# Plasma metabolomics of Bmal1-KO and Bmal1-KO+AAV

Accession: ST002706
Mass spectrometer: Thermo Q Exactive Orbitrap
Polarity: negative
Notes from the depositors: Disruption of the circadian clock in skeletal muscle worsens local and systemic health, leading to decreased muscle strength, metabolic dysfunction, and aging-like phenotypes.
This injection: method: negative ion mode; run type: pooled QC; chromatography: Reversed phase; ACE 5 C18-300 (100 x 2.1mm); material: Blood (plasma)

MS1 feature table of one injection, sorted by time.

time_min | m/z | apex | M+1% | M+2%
0.64 | 365.885 | 2.0e4 | - | -
0.64 | 235.913 | 1.9e4 | - | -
0.65 | 136.910 | 1.2e5 | - | -
0.65 | 232.915 | 4.9e4 | - | -
0.65 | 125.873 | 4.1e4 | - | -
0.65 | 138.907 | 3.9e4 | - | -
0.65 | 182.896 | 3.9e4 | - | -
0.65 | 205.839 | 3.6e4 | - | -
0.65 | 164.836 | 3.5e4 | - | -
0.65 | 328.895 | 3.0e4 | - | -
0.65 | 291.883 | 2.9e4 | - | -
0.65 | 234.761 | 2.8e4 | - | -
0.65 | 232.902 | 2.5e4 | - | -
0.65 | 199.899 | 2.1e4 | - | -
0.65 | 291.051 | 9.8e4 | - | -
0.65 | 126.881 | 9.6e4 | - | -
0.65 | 157.942 | 8.1e4 | - | -
0.65 | 110.984 | 6.4e4 | - | -
0.65 | 128.878 | 6.3e4 | - | -
0.65 | 197.902 | 4.2e4 | - | -
0.65 | 149.937 | 3.3e4 | - | -
0.65 | 297.900 | 2.9e4 | - | -
0.65 | 205.935 | 2.2e4 | - | -
0.65 | 103.920 | 2.0e4 | - | -
0.65 | 295.905 | 2.0e4 | - | -
0.65 | 180.900 | 1.5e5 | - | -
0.65 | 251.063 | 1.1e5 | - | -
0.65 | 179.936 | 5.1e4 | - | -
0.65 | 306.953 | 4.7e4 | - | -
0.65 | 197.940 | 4.7e4 | - | -
0.65 | 199.936 | 4.7e4 | - | -
0.65 | 261.040 | 4.6e4 | - | -
0.65 | 261.018 | 3.9e4 | - | -
0.65 | 223.068 | 3.7e4 | - | -
0.65 | 200.933 | 3.4e4 | - | -
0.65 | 277.061 | 3.4e4 | - | -
0.65 | 277.013 | 3.4e4 | - | -
0.65 | 359.038 | 2.8e4 | - | -
0.65 | 216.940 | 2.4e4 | - | -
0.65 | 239.903 | 1.9e4 | - | -
0.66 | 131.083 | 1.8e5 | - | -
0.66 | 145.098 | 1.1e5 | - | -
0.66 | 192.971 | 1.0e5 | - | -
0.66 | 292.966 | 8.4e4 | - | -
0.66 | 225.969 | 6.5e4 | - | -
0.66 | 138.860 | 6.2e4 | - | -
0.66 | 254.975 | 4.0e4 | - | -
0.66 | 230.991 | 3.7e4 | - | -
0.66 | 326.903 | 3.2e4 | - | -
0.66 | 243.947 | 3.1e4 | - | -
0.66 | 290.970 | 2.6e4 | - | -
0.66 | 318.966 | 2.2e4 | - | -
0.66 | 176.997 | 1.8e5 | - | -
0.66 | 202.996 | 1.3e5 | - | -
0.66 | 296.998 | 1.2e5 | - | -
0.66 | 204.957 | 1.1e5 | - | -
0.66 | 148.967 | 8.6e4 | - | -
0.66 | 199.070 | 8.5e4 | - | -
0.66 | 378.917 | 7.8e4 | - | -
0.66 | 229.011 | 7.1e4 | - | -
0.66 | 376.925 | 6.0e4 | - | -
0.66 | 265.099 | 5.9e4 | - | -
0.66 | 212.106 | 5.8e4 | - | -
0.66 | 244.984 | 5.3e4 | - | -
0.66 | 297.068 | 5.3e4 | - | -
0.66 | 263.004 | 5.1e4 | - | -
0.66 | 264.119 | 4.5e4 | - | -
0.66 | 148.983 | 3.9e4 | - | -
0.66 | 104.954 | 3.8e4 | - | -
0.66 | 100.985 | 3.8e4 | - | -
0.66 | 312.972 | 3.7e4 | - | -
0.66 | 295.002 | 3.5e4 | - | -
0.66 | 281.926 | 3.1e4 | - | -
0.66 | 272.980 | 3.0e4 | - | -
0.66 | 175.001 | 2.9e4 | - | -
0.66 | 256.970 | 2.8e4 | - | -
0.66 | 408.945 | 2.4e4 | - | -
0.66 | 362.943 | 1.7e5 | - | -
0.66 | 398.982 | 1.6e5 | - | -
0.66 | 86.983 | 1.5e5 | - | -
0.66 | 333.107 | 1.4e5 | - | -
0.66 | 330.996 | 1.4e5 | - | -
0.66 | 235.110 | 1.2e5 | - | -
0.66 | 414.956 | 1.2e5 | - | -
0.66 | 317.134 | 1.0e5 | - | -
0.66 | 102.956 | 8.6e4 | - | -
0.66 | 450.998 | 8.6e4 | - | -
0.66 | 518.984 | 8.5e4 | - | -
0.66 | 349.081 | 7.9e4 | - | -
0.66 | 466.970 | 7.8e4 | - | -
0.66 | 251.083 | 7.7e4 | - | -
0.66 | 383.009 | 7.6e4 | - | -
0.66 | 503.011 | 6.5e4 | - | -
0.66 | 281.024 | 6.0e4 | - | -
0.66 | 534.958 | 5.6e4 | - | -
0.66 | 482.945 | 5.5e4 | - | -
0.66 | 318.936 | 5.3e4 | - | -
0.66 | 141.038 | 5.0e4 | - | -
0.66 | 430.930 | 4.9e4 | - | -
0.66 | 371.084 | 4.6e4 | - | -
